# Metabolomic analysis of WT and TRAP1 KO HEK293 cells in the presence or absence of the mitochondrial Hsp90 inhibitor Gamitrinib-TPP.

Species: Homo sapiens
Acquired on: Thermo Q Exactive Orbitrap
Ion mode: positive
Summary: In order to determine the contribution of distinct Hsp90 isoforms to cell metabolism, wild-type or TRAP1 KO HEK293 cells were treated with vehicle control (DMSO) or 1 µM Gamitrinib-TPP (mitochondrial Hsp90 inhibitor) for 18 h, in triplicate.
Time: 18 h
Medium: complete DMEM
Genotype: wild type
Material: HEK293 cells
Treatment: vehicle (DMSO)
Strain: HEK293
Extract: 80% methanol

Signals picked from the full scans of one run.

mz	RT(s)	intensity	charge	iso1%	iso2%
196.119	1219	6.0e4	-	-	-
82.053	1219	5.6e4	-	-	-
298.081	1219	5.4e4	-	-	-
155.093	1219	5.4e4	-	-	-
161.092	1219	5.2e4	-	-	-
125.084	1219	5.1e4	-	-	-
73.047	1219	5.0e4	-	-	-
107.060	1219	4.9e4	-	-	-
115.073	1219	4.0e4	-	-	-
195.135	1219	3.5e4	-	-	-
91.057	1219	3.0e4	-	-	-
118.061	1219	2.8e4	-	-	-
139.050	1219	2.7e4	-	-	-
194.129	1219	2.7e4	-	-	-
72.068	1219	2.6e4	-	-	-
197.103	1219	2.6e4	-	-	-
141.027	1219	2.5e4	-	-	-
73.065	1219	2.4e4	-	-	-
103.075	1219	2.4e4	-	-	-
157.072	1219	2.2e4	-	-	-
160.060	1219	2.1e4	-	-	-
131.107	1219	2.1e4	-	-	-
92.034	1219	2.1e4	-	-	-
188.067	1219	2.0e4	-	-	-
112.063	1219	2.0e4	-	-	-
177.087	1221	6.8e4	-	-	-
167.093	1221	5.6e4	-	-	-
175.071	1221	3.8e4	-	-	-
127.050	1221	3.6e4	-	-	-
184.108	1221	2.2e4	-	-	-
188.103	1221	1.8e4	-	-	-
176.106	1224	4.1e4	-	-	-
103.087	1229	8.1e4	-	-	-
101.071	1230	2.6e5	-	-	-
75.055	1230	1.6e5	-	-	-
98.048	1230	4.9e4	-	-	-
119.082	1230	4.8e4	-	-	-
111.079	1230	4.6e4	-	-	-
89.071	1230	4.1e4	-	-	-
97.064	1230	3.6e4	-	-	-
94.053	1230	3.2e4	-	-	-
96.056	1230	3.0e4	-	-	-
100.087	1230	3.0e4	-	-	-
125.082	1232	5.1e4	-	-	-
139.098	1232	4.6e4	-	-	-
144.113	1232	3.5e4	-	-	-
126.103	1233	2.4e5	1	7	-
142.098	1233	7.6e4	-	-	-
130.098	1233	7.4e4	-	-	-
202.109	1233	6.0e4	-	-	-
158.092	1233	5.5e4	-	-	-
165.114	1233	3.2e4	-	-	-
115.075	1234	4.6e4	-	-	-
127.050	1234	2.7e4	-	-	-
126.103	1244	2.5e5	-	-	-
179.093	1244	2.5e5	-	-	-
81.045	1244	2.3e5	-	-	-
145.097	1244	2.2e5	-	-	-
101.096	1244	2.0e5	-	-	-
87.092	1244	1.7e5	-	-	-
128.118	1244	1.7e5	-	-	-
149.082	1244	1.4e5	-	-	-
161.082	1244	1.1e5	-	-	-
130.098	1244	9.2e4	-	-	-
87.080	1244	8.6e4	-	-	-
123.079	1244	8.5e4	-	-	-
142.098	1244	7.5e4	-	-	-
100.063	1244	7.1e4	-	-	-
90.073	1244	6.5e4	-	-	-
177.087	1244	6.1e4	-	-	-
196.119	1244	5.8e4	-	-	-
125.082	1244	5.5e4	-	-	-
173.006	1244	5.4e4	-	-	-
166.109	1244	4.8e4	-	-	-
119.082	1244	4.0e4	-	-	-
112.112	1244	3.9e4	-	-	-
86.084	1244	3.2e4	-	-	-
197.001	1248	8.3e4	-	-	-
173.985	1248	2.4e4	-	-	-
128.118	1250	2.7e4	-	-	-
126.066	1255	1.3e5	-	-	-
130.061	1255	8.6e4	-	-	-
131.082	1255	8.6e4	-	-	-
172.072	1255	8.0e4	-	-	-
155.093	1255	7.8e4	-	-	-
153.077	1255	7.4e4	-	-	-
107.967	1255	7.2e4	-	-	-
170.092	1255	7.2e4	-	-	-
144.077	1255	7.0e4	-	-	-
128.082	1255	6.9e4	-	-	-
160.072	1255	6.4e4	-	-	-
269.976	1255	5.7e4	-	-	-
186.087	1255	5.4e4	-	-	-
174.087	1255	5.0e4	-	-	-
165.077	1255	5.0e4	-	-	-
183.088	1255	4.9e4	-	-	-
101.035	1255	4.9e4	-	-	-
158.056	1255	4.6e4	-	-	-
140.032	1255	4.5e4	-	-	-
155.043	1255	4.5e4	-	-	-
